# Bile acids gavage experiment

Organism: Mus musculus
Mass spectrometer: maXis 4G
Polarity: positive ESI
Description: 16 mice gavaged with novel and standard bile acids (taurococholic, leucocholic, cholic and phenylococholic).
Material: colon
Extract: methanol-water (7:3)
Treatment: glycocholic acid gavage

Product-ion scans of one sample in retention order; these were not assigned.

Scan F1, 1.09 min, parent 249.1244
136.0619 (100), 137.0606 (15), 154.0462 (10), 158.0162 (9), 120.0806 (8), 247.1099 (8), 190.1071 (8), 184.0414 (8), 110.0727 (7), 204.0959 (7), 204.9383 (7), 86.0651 (7), 163.0716 (6), 114.9857 (6), 194.0921 (6), 184.1039 (6), 148.0739 (6), 131.0775 (6), 172.0956 (6), 129.0737 (5), 130.0634 (5), 136.0220 (5), 152.0592 (5)

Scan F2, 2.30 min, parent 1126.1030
205.0964 (100), 188.0706 (70), 922.0112 (20), 206.0976 (15), 923.0194 (6), 146.0626 (5), 541.1263 (5), 496.2136 (4), 118.0648 (4), 455.1807 (4)

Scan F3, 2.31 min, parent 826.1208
622.0295 (100), 188.0688 (43), 205.0959 (15), 189.0779 (8), 623.0309 (8), 218.0658 (6), 621.9584 (5), 190.0759 (4)

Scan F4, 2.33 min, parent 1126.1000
205.0975 (100), 188.0695 (59), 206.0994 (23), 922.0559 (6), 923.0194 (6), 921.9937 (6), 578.2286 (5), 186.0722 (5), 189.0731 (5), 934.8389 (4), 204.1334 (4), 442.1873 (4)

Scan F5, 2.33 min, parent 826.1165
622.0291 (100), 188.0703 (93), 205.0971 (69), 623.0338 (21), 152.0609 (8), 189.0721 (8), 289.0295 (6), 621.9438 (6), 204.0714 (6), 741.2276 (5), 246.1359 (5), 487.1347 (5), 729.2520 (5), 130.0921 (4), 337.1100 (4), 229.0633 (4), 206.1003 (4), 265.0881 (4), 622.2586 (4)

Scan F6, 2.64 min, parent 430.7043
110.0720 (100), 199.0717 (86), 175.1178 (63), 181.0614 (32), 287.1490 (32), 289.1602 (30), 430.7000 (26), 217.0805 (25), 209.1009 (21), 285.1295 (21), 272.1313 (21), 120.0822 (19), 296.1307 (18), 419.2039 (18), 366.1859 (17), 257.1340 (17), 116.0708 (14), 201.1236 (14), 159.1118 (14), 270.1054 (12), 171.0728 (11), 242.1126 (11), 381.1701 (11), 131.0836 (11), 130.0487 (11), 258.1426 (10), 255.1050 (10), 129.1019 (10), 397.1766 (9), 166.0571 (9), 153.0630 (9), 212.1048 (9), 382.1660 (9), 407.1567 (9), 417.1997 (8), 102.0565 (8)

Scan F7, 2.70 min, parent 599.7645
136.0752 (100), 366.1282 (57), 348.1184 (43), 235.1440 (40), 175.0697 (21), 465.1992 (20), 203.0665 (20), 234.1381 (20), 137.0775 (17), 349.1229 (16), 367.1329 (14), 407.2287 (13), 596.2728 (13), 433.2354 (10), 362.2022 (10), 126.0574 (10), 597.2740 (9), 244.1669 (8), 84.0450 (7), 338.1432 (7), 310.1826 (7), 156.0752 (7), 223.1045 (6), 263.1390 (6), 434.2451 (6), 302.0882 (6), 320.1360 (6), 357.1753 (6), 437.2103 (6), 264.1431 (6), 251.1001 (6), 244.1242 (6), 236.1480 (5), 127.0363 (5), 466.2010 (5), 274.1295 (5)

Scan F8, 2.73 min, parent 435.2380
203.1000 (100), 231.0973 (82), 173.1290 (77), 244.1655 (54), 201.1215 (34), 110.0714 (28), 187.1044 (25), 168.0650 (25), 233.1437 (23), 185.0885 (22), 325.1849 (22), 147.1140 (22), 120.0824 (21), 156.0780 (20), 84.0441 (20), 341.1766 (20), 358.2035 (20), 197.1260 (18), 232.0993 (18), 245.1720 (18), 116.0697 (17), 174.1325 (17), 396.2264 (17), 243.1274 (16), 129.1031 (16), 209.0904 (16), 208.1071 (16), 140.0698 (15), 201.0885 (15), 233.0977 (15), 217.0761 (15), 159.0713 (13), 215.1348 (13), 104.0528 (12), 247.1251 (12), 155.0845 (12)

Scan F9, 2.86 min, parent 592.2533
276.1329 (100), 120.0806 (73), 488.7254 (62), 347.1679 (33), 489.2276 (29), 424.6953 (17), 277.1353 (17), 458.2330 (17), 319.1750 (17), 219.1097 (16), 573.2634 (14), 343.2048 (12), 489.7298 (11), 272.1688 (11), 205.0964 (10), 425.2010 (8), 191.1167 (7), 177.0991 (7), 348.1756 (7), 574.2677 (6), 121.0847 (6), 231.1113 (6), 376.1928 (5), 404.1918 (5), 302.1477 (5), 175.1191 (4), 248.1383 (4)

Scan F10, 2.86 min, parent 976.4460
976.4489 (100), 343.2056 (6), 344.2105 (4), 342.1479 (3), 208.0704 (3), 299.1430 (3), 288.1588 (3), 261.1434 (3), 317.1606 (3), 458.2427 (3), 516.0331 (3), 255.1301 (3), 163.1193 (3), 536.1951 (3), 313.1045 (3), 973.3727 (3), 481.1087 (3), 177.0563 (2), 272.1608 (2), 601.3783 (2), 178.0429 (2), 682.2720 (2), 129.1023 (2), 431.7280 (2), 439.1638 (2), 447.1071 (2), 571.1959 (2), 680.3035 (2), 512.1686 (2), 367.1022 (2)

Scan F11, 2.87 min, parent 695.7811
276.1328 (100), 630.2818 (88), 488.7286 (78), 489.2343 (60), 347.1680 (54), 120.0815 (45), 272.1718 (30), 631.2869 (26), 277.1346 (21), 219.1141 (19), 343.2028 (16), 573.2742 (15), 348.1773 (14), 344.1341 (14), 319.1810 (13), 489.7283 (13), 231.1041 (12), 208.0565 (11), 453.1999 (10), 404.1880 (10), 676.3129 (10), 283.1357 (9), 490.2539 (9), 425.2014 (9), 679.2719 (9), 349.1800 (9), 424.6944 (9), 382.1180 (8), 383.1137 (8), 486.2134 (8), 370.1154 (8), 175.1113 (7), 315.1720 (7), 376.1879 (7), 487.1978 (7), 218.1426 (7)

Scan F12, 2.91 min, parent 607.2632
136.0759 (100), 348.1157 (43), 366.1273 (40), 465.1878 (16), 251.0983 (15), 203.0676 (13), 204.0728 (12), 327.1608 (11), 604.3464 (10), 137.0787 (10), 175.0687 (9), 228.1374 (9), 175.1142 (8), 338.1300 (8), 201.0886 (8), 234.1463 (8), 349.1183 (8), 187.1060 (8), 243.1351 (8), 605.3389 (7), 223.1034 (7), 604.2967 (7), 402.1767 (7), 563.2732 (7), 473.1891 (7), 245.0763 (6), 173.0947 (6), 332.1004 (6), 217.1303 (6), 216.1027 (6), 559.2891 (6), 320.1228 (6), 448.1938 (6), 344.1535 (6), 344.1205 (6), 295.0954 (6)

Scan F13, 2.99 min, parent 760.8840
413.1665 (100), 431.1775 (38), 342.1269 (30), 343.1267 (16), 414.1638 (16), 360.1461 (14), 758.3616 (13), 240.1345 (12), 612.3270 (11), 432.1837 (10), 387.1363 (10), 759.3698 (10), 444.2496 (8), 231.0950 (8), 670.2846 (7), 303.1389 (7), 213.1248 (7), 408.2128 (6), 176.1168 (6), 141.1089 (5), 276.1500 (5), 600.2771 (5), 245.0997 (5), 332.1323 (5), 316.1202 (5), 426.2336 (5), 302.1366 (5), 524.6756 (5), 129.1048 (5), 233.1179 (5), 644.2950 (5), 327.2093 (5), 534.1707 (5), 364.1328 (4), 442.1021 (4), 158.0807 (4)

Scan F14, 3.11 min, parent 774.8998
413.1654 (100), 431.1755 (86), 342.1286 (33), 360.1377 (21), 772.4240 (20), 670.2999 (17), 240.1343 (14), 343.1291 (13), 414.1668 (13), 432.1775 (12), 640.3670 (9), 559.8207 (9), 671.2894 (9), 361.1383 (8), 259.0904 (8), 276.1558 (7), 241.0842 (6), 599.2780 (6), 772.8697 (5), 652.2812 (5), 102.0561 (5), 229.1196 (5), 756.3770 (5), 404.1561 (5), 652.3312 (5), 213.1283 (5), 711.4132 (5), 772.3171 (5), 663.2075 (4), 237.1016 (4), 592.3189 (4), 187.1124 (4), 415.1744 (4), 575.2909 (4)

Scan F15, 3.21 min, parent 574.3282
214.1164 (100), 136.0772 (37), 242.1495 (18), 217.0840 (17), 215.1351 (16), 299.1726 (15), 245.0757 (15), 197.1313 (13), 129.1036 (13), 213.1567 (13), 440.1796 (12), 285.1402 (11), 216.1461 (10), 439.2419 (10), 201.1263 (10), 249.0861 (10), 186.1348 (10), 231.1005 (10), 199.1026 (10), 243.1304 (10), 261.1519 (10), 443.2490 (10), 218.1133 (10), 258.1149 (10), 346.0903 (9), 313.1807 (9), 215.1022 (9), 292.1330 (9), 148.0595 (9), 171.1096 (9), 347.1344 (9), 297.1034 (9), 462.2043 (9), 488.2196 (8), 268.1243 (8), 272.1053 (8)

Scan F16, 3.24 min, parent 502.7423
235.1064 (100), 183.1483 (70), 175.1178 (29), 211.1446 (22), 120.0812 (18), 371.6967 (18), 236.1102 (15), 461.2085 (13), 311.1805 (13), 175.0854 (11), 217.0936 (10), 263.1014 (10), 243.1316 (10), 190.0848 (9), 184.1516 (9), 372.1895 (7), 201.0887 (7), 282.1811 (7), 129.1001 (7), 147.1141 (6), 347.1683 (5), 396.2259 (5), 185.1642 (5), 110.0714 (5), 462.2153 (5), 116.0713 (5), 158.0914 (4), 186.0915 (4), 229.1576 (4)

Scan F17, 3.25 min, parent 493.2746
493.2772 (100), 143.1186 (17), 197.1345 (17), 156.0745 (15), 175.1174 (15), 116.0695 (14), 183.1512 (14), 136.0766 (13), 464.2513 (13), 230.0800 (12), 155.0840 (12), 219.1432 (12), 201.0803 (11), 245.1056 (11), 295.1269 (11), 323.1529 (11), 129.1030 (11), 383.1964 (11), 187.1435 (11), 173.1261 (10), 267.1068 (10), 120.0817 (10), 444.2548 (10), 213.1226 (10), 157.1336 (9), 329.2334 (9), 218.0890 (9), 300.1213 (9), 293.1110 (8), 229.1467 (8), 253.1471 (8), 272.1619 (8), 187.1080 (8), 286.1347 (8), 465.2093 (8), 251.1023 (8)

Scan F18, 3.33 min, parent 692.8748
570.2890 (100), 553.2591 (92), 683.3732 (77), 343.1575 (74), 692.8748 (58), 315.1630 (47), 440.1814 (46), 666.3481 (40), 200.1031 (38), 457.2057 (34), 525.2650 (34), 554.2694 (33), 684.3834 (32), 571.2892 (28), 412.1794 (25), 542.2897 (25), 116.0732 (25), 442.2290 (21), 129.0683 (20), 667.3472 (19), 441.1805 (18), 371.1912 (17), 316.1663 (16), 414.2369 (15), 429.2144 (15), 329.1447 (15), 690.3807 (15), 218.1464 (14), 341.2137 (14), 258.1114 (13), 272.1175 (12), 228.1328 (12), 344.1649 (12), 534.2850 (11), 147.1051 (11), 458.2099 (11)

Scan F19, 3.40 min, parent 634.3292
244.1623 (100), 201.0859 (75), 634.3262 (55), 173.0917 (52), 284.1238 (44), 155.0838 (41), 258.1076 (28), 312.1219 (26), 570.3598 (24), 534.2821 (22), 505.7754 (18), 266.1111 (17), 227.1010 (16), 631.3556 (16), 215.1363 (16), 244.1314 (14), 355.1944 (14), 632.2690 (14), 632.3781 (14), 383.1937 (14), 534.7902 (13), 471.2907 (13), 186.0844 (12), 229.0968 (12), 384.1907 (11), 484.2143 (11), 185.1618 (11), 562.2961 (11), 213.1227 (11), 632.3187 (11), 466.2198 (10), 202.0881 (10), 143.1199 (9), 395.1498 (9), 281.1388 (9), 201.1242 (9)

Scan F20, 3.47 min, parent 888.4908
888.4925 (100), 390.2141 (14), 499.2762 (7), 213.1194 (7), 215.1376 (6), 215.1138 (6), 148.0613 (5), 175.0658 (5), 204.0863 (5), 657.3875 (5), 265.1099 (5), 590.3052 (5), 472.2074 (4), 651.3751 (4), 400.2169 (4), 500.2731 (4), 196.0625 (4), 204.1364 (4), 685.3757 (4), 728.2953 (4), 586.2999 (4), 185.0861 (4), 647.3604 (4), 766.3906 (4), 242.1492 (4), 177.0601 (4), 196.0394 (4), 484.2184 (4), 886.3919 (4), 587.2690 (3), 201.0794 (3), 498.3405 (3), 157.1075 (3), 203.1033 (3), 286.1371 (3), 188.0788 (3)

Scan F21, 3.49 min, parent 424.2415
118.0871 (100), 100.0767 (61), 231.1699 (32), 128.0720 (9), 119.0885 (8), 213.1571 (4)

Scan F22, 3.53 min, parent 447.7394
185.1634 (100), 120.0811 (52), 334.1367 (36), 218.1493 (35), 239.1733 (28), 213.1563 (23), 86.0992 (22), 349.1912 (14), 187.0719 (12), 243.1328 (12), 147.1138 (11), 286.1376 (11), 235.1123 (10), 136.0753 (10), 185.1311 (10), 129.1063 (9), 186.1708 (9), 360.1505 (9), 215.1360 (9), 200.1393 (8), 263.1033 (8), 432.2461 (8), 203.1186 (8), 437.1780 (8), 335.1388 (8), 279.1137 (7), 143.1130 (7), 211.1449 (6), 171.1152 (6), 306.1389 (6), 202.1294 (6), 405.2233 (6), 182.0831 (6), 267.1668 (6), 199.1789 (6), 216.1240 (5)

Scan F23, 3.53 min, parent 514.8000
251.1198 (100), 206.1001 (45), 446.2583 (36), 143.1176 (35), 442.2752 (31), 279.1161 (25), 171.1136 (24), 287.1567 (21), 252.1210 (20), 259.1656 (19), 120.0815 (18), 213.1237 (16), 201.1233 (15), 350.1499 (13), 104.0533 (12), 513.2659 (12), 215.1405 (11), 443.2899 (11), 110.0734 (11), 286.1364 (11), 207.1039 (10), 306.1413 (10), 175.1160 (10), 496.2689 (10), 183.1517 (9), 230.1517 (9), 253.1184 (9), 296.1621 (9), 260.1357 (9), 414.2723 (9), 215.1006 (9), 283.1652 (8), 147.1103 (8), 272.1585 (8), 199.1780 (8), 239.1799 (8)

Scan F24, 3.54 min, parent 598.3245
120.0826 (100), 171.1128 (64), 143.1193 (35), 342.2010 (31), 228.1325 (28), 235.0996 (26), 249.1589 (26), 277.1565 (25), 372.1871 (25), 514.7994 (24), 272.1711 (22), 173.1248 (22), 227.1719 (21), 201.1226 (20), 371.2201 (19), 596.2947 (19), 242.1509 (19), 129.1020 (19), 221.1312 (17), 229.1169 (17), 258.1029 (17), 318.1847 (17), 584.3580 (17), 141.0994 (17), 441.2797 (17), 397.2019 (16), 253.1407 (16), 486.2896 (16), 231.0932 (16), 441.7594 (15), 273.1684 (15), 370.7002 (15), 199.1750 (15), 397.2288 (15), 175.1208 (14), 392.1888 (14)

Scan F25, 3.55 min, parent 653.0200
171.1122 (100), 143.1182 (87), 568.3445 (58), 244.1648 (41), 639.3887 (27), 569.3472 (25), 325.1842 (24), 493.2022 (24), 358.2063 (18), 459.2449 (12), 227.1032 (12), 640.3965 (11), 346.1543 (10), 465.2107 (10), 393.6921 (9), 596.3171 (9), 110.0722 (9), 231.0991 (9), 215.1365 (9), 402.6988 (8), 500.7581 (8), 120.0793 (8), 245.1660 (8), 203.0984 (8), 199.1072 (8), 509.7600 (8), 356.1426 (7), 341.1821 (7), 424.1557 (7), 235.1070 (7), 86.0988 (7), 494.2043 (7), 263.1010 (7), 144.1207 (7), 285.1774 (7), 267.1111 (7)

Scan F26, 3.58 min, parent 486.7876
246.1783 (100), 314.1696 (99), 147.1135 (86), 229.1526 (70), 185.0916 (48), 140.0704 (47), 201.0852 (45), 238.1180 (44), 184.1065 (41), 259.1134 (39), 477.7786 (38), 213.0884 (33), 397.2074 (30), 228.1745 (28), 130.0859 (28), 283.1383 (28), 359.2614 (28), 230.1124 (28), 266.1099 (28), 202.1186 (27), 243.1319 (27), 86.0973 (27), 84.0823 (24), 265.1278 (24), 256.1625 (23), 385.1995 (23), 129.1038 (23), 212.1043 (23), 369.2140 (23), 215.1367 (22), 84.0468 (22), 307.1628 (22), 231.1306 (21), 185.1297 (21), 185.1648 (21), 102.0561 (20)

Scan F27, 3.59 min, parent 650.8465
171.1123 (100), 568.3407 (66), 143.1166 (62), 244.1630 (47), 639.3790 (36), 650.8456 (31), 569.3466 (26), 493.2004 (26), 325.1798 (21), 595.9855 (17), 640.3877 (14), 358.2075 (14), 435.2478 (13), 231.0964 (10), 459.2384 (10), 609.7966 (10), 500.7635 (8), 197.1305 (8), 424.1458 (8), 574.2803 (8), 346.1515 (8), 465.2068 (8), 356.1425 (8), 494.2106 (8), 337.6531 (8), 402.7015 (7), 144.1224 (7), 201.1193 (7), 129.1039 (7), 341.1743 (7), 172.1174 (7), 510.2625 (7), 509.7646 (7), 345.2191 (6), 359.2082 (6), 574.7925 (6)

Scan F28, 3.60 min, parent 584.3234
183.1476 (100), 211.1425 (73), 479.2510 (39), 342.1248 (21), 479.7563 (19), 481.2519 (18), 129.1052 (18), 215.1352 (16), 268.1636 (13), 147.1105 (12), 343.1336 (11), 136.0733 (10), 534.2861 (10), 201.0907 (9), 201.1224 (9), 455.2101 (9), 212.1398 (9), 584.3244 (9), 193.0950 (9), 237.1210 (9), 357.2139 (9), 582.3115 (9), 251.1452 (8), 424.2260 (8), 204.1316 (8), 308.1972 (8), 262.1289 (8), 390.1653 (8), 195.1096 (8), 299.1520 (8), 141.0631 (8), 261.1486 (8), 104.0517 (8), 244.0856 (8), 249.1642 (7), 213.0910 (7)

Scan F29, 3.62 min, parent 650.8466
143.1173 (100), 171.1120 (95), 568.3419 (85), 244.1627 (51), 639.3760 (39), 231.0977 (31), 493.1971 (30), 358.2085 (25), 172.1159 (23), 215.1380 (19), 569.3474 (19), 401.7094 (14), 465.2101 (14), 331.1689 (13), 227.1050 (12), 345.1638 (12), 356.1465 (12), 302.1349 (11), 435.2383 (10), 595.3287 (10), 325.1855 (10), 640.3922 (10), 245.1649 (10), 187.1446 (10), 201.1205 (10), 203.0991 (9), 494.2180 (9), 499.7565 (9), 458.2441 (9), 86.0994 (9), 279.1332 (9), 608.8180 (8), 649.3045 (8), 235.1013 (8), 213.0873 (8), 229.1162 (8)

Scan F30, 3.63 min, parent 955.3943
894.3452 (100), 786.2805 (68), 917.3788 (63), 804.2922 (50), 715.2437 (47), 895.3506 (42), 955.3979 (39), 545.1716 (36), 430.1427 (31), 918.3741 (26), 301.1003 (24), 896.3503 (21), 787.2866 (20), 632.2057 (19), 716.2471 (18), 374.1145 (17), 805.2941 (16), 733.2558 (15), 259.0938 (15), 697.2300 (12), 172.0607 (12), 947.3821 (10), 356.1096 (10), 614.1882 (10), 633.1994 (9), 788.2922 (8), 919.3766 (8), 546.1754 (8), 897.3765 (8), 147.1109 (7), 947.8924 (7), 734.2590 (7), 402.1472 (7), 953.5043 (7), 615.1907 (6), 547.1708 (6)

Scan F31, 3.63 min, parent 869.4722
683.3738 (100), 570.2890 (64), 666.3453 (56), 684.3774 (32), 869.4654 (31), 553.2571 (24), 542.2917 (22), 187.1059 (20), 667.3551 (19), 655.3859 (18), 638.3556 (18), 571.2925 (17), 440.1703 (16), 554.2707 (13), 613.3358 (12), 300.1908 (12), 457.2029 (11), 485.2780 (11), 228.1321 (11), 467.2561 (11), 598.3605 (11), 595.3030 (9), 656.3772 (9), 272.1656 (9), 526.2571 (9), 355.1359 (8), 371.2102 (8), 612.3336 (8), 410.2439 (8), 685.3798 (8), 523.2818 (8), 411.2210 (7), 525.2728 (7), 439.2406 (7), 651.3531 (7), 428.2436 (7)

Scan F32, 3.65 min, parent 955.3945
894.3469 (100), 786.2790 (71), 715.2401 (55), 917.3829 (49), 895.3484 (45), 804.2945 (43), 787.2801 (40), 955.3976 (35), 430.1462 (31), 632.2007 (28), 545.1705 (26), 301.1015 (23), 172.0618 (22), 374.1181 (20), 896.3492 (20), 716.2413 (18), 733.2474 (18), 918.3878 (16), 919.3817 (16), 805.2930 (16), 697.2336 (13), 946.8956 (13), 259.0964 (12), 734.2567 (11), 788.2856 (11), 947.3868 (9), 615.2140 (9), 356.1036 (9), 546.1719 (8), 147.1140 (8), 633.2245 (7), 614.1909 (7), 717.2429 (7), 786.2058 (7), 431.1432 (7), 806.2838 (6)

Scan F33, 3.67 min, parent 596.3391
314.2053 (100), 217.1355 (99), 296.1964 (75), 201.1233 (44), 169.1333 (39), 245.1277 (38), 214.1164 (30), 427.2895 (27), 186.1239 (25), 173.1269 (21), 136.0738 (20), 297.1978 (20), 590.3523 (19), 246.0919 (19), 399.2987 (19), 86.0975 (18), 477.2681 (17), 359.1761 (16), 227.1749 (15), 459.2567 (15), 572.3456 (14), 460.2672 (13), 263.1389 (12), 247.0898 (12), 185.1609 (12), 130.0860 (12), 327.1979 (12), 458.2462 (11), 218.1366 (11), 277.1502 (11), 434.2311 (10), 383.1930 (10), 333.1779 (10), 562.3667 (10), 315.2154 (9), 512.7986 (9)

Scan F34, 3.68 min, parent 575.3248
171.1472 (100), 199.1428 (53), 129.1028 (49), 229.1517 (38), 298.1386 (29), 314.1706 (28), 203.0652 (21), 215.0998 (20), 173.1283 (19), 316.1488 (19), 169.1349 (18), 217.1201 (17), 215.1374 (17), 257.1411 (15), 344.1820 (15), 197.1307 (14), 116.0729 (14), 307.1581 (14), 459.2067 (13), 302.1383 (13), 175.0708 (13), 183.1472 (12), 230.1519 (12), 230.1203 (12), 201.1247 (11), 401.1986 (11), 299.1454 (11), 229.1150 (11), 415.2141 (11), 172.1523 (11), 86.0985 (11), 493.2193 (10), 185.0549 (10), 313.1586 (10), 529.2906 (9), 166.0832 (9)

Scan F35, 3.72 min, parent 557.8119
217.1356 (100), 245.1295 (39), 486.2937 (29), 219.1314 (14), 316.1733 (14), 201.0853 (12), 487.2934 (12), 172.1135 (11), 102.0547 (10), 129.1055 (10), 218.1364 (9), 215.1369 (9), 104.0518 (9), 147.1112 (9), 250.1222 (9), 260.1932 (8), 340.1797 (8), 227.1022 (7), 363.2107 (7), 136.0727 (7), 295.1187 (7), 229.1222 (7), 330.1612 (7), 272.1239 (6), 556.2449 (6), 228.1255 (6), 360.1951 (6), 316.1472 (6), 246.1172 (5), 385.2075 (5), 158.0889 (5), 283.1428 (5), 373.1295 (5), 510.2203 (5), 229.1498 (5), 392.2096 (5)

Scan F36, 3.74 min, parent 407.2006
213.1558 (100), 120.0818 (92), 169.1317 (34), 197.1297 (27), 207.1157 (22), 191.0829 (19), 302.1516 (17), 192.0951 (17), 155.0787 (16), 351.1853 (15), 136.0739 (15), 215.1336 (15), 389.1528 (14), 214.1698 (13), 274.1550 (13), 277.1554 (13), 217.0894 (12), 121.0862 (12), 405.2122 (12), 294.1805 (12), 295.1801 (12), 235.1080 (11), 243.1317 (11), 183.0642 (11), 184.0926 (11), 266.0908 (11), 173.1333 (11), 137.0581 (10), 320.1641 (10), 129.0905 (10), 146.0621 (10), 86.0984 (10), 127.0926 (9), 233.1213 (9), 144.0820 (9), 233.1593 (9)

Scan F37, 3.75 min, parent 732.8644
186.0869 (100), 299.1716 (58), 583.7858 (15), 732.8607 (14), 300.1758 (12), 187.0878 (9), 450.2184 (9), 271.1765 (8), 584.2834 (8), 335.1917 (8), 241.1161 (6), 640.3141 (6), 234.1476 (5), 272.1778 (5), 451.2264 (5), 730.3920 (5), 254.1511 (5), 396.2110 (5), 213.1223 (4), 549.2831 (4), 244.0977 (4)

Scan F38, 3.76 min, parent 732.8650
186.0864 (100), 299.1692 (68), 271.1769 (19), 583.7872 (13), 584.2806 (13), 450.2246 (8), 187.0886 (8), 732.8740 (8), 335.1896 (7), 136.0729 (7), 300.1728 (6), 640.8221 (6), 241.1158 (5), 158.0910 (5), 272.1690 (5), 396.2185 (4)

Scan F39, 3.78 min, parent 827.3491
575.2009 (100), 576.2051 (31), 411.1558 (20), 253.1524 (20), 295.0591 (20), 547.2088 (18), 465.1636 (13), 577.2109 (13), 394.1306 (8), 244.1663 (8), 546.1929 (8), 234.1072 (7), 827.3614 (7), 228.1356 (7), 199.1466 (7), 246.1289 (7), 469.2621 (7), 301.1122 (6), 204.0903 (6), 376.1532 (6), 147.0806 (6), 515.2397 (6), 356.1375 (6), 215.1378 (5), 440.2552 (5), 136.0782 (5), 116.0691 (5), 799.4122 (5), 161.0399 (5), 469.1939 (5), 243.1317 (5), 244.1338 (5), 261.1248 (5), 327.2168 (5), 824.3776 (5), 391.2314 (5)

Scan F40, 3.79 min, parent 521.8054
120.0821 (100), 171.1124 (75), 143.1176 (65), 428.2614 (40), 363.2148 (32), 185.0918 (30), 217.1345 (22), 329.1849 (20), 318.1783 (19), 245.1311 (15), 231.1691 (14), 298.1710 (13), 172.1159 (12), 270.1816 (12), 121.0865 (11), 201.1216 (11), 363.7186 (10), 144.1201 (9), 436.7486 (9), 157.1002 (8), 129.1037 (8), 259.1578 (8), 136.0755 (7), 520.2588 (7), 280.1606 (7), 314.1408 (7), 319.1838 (7), 263.1431 (7), 273.1583 (7), 167.0847 (6), 116.0737 (6), 296.1722 (6), 397.2527 (6), 429.2575 (6), 406.2303 (6), 332.1618 (6)
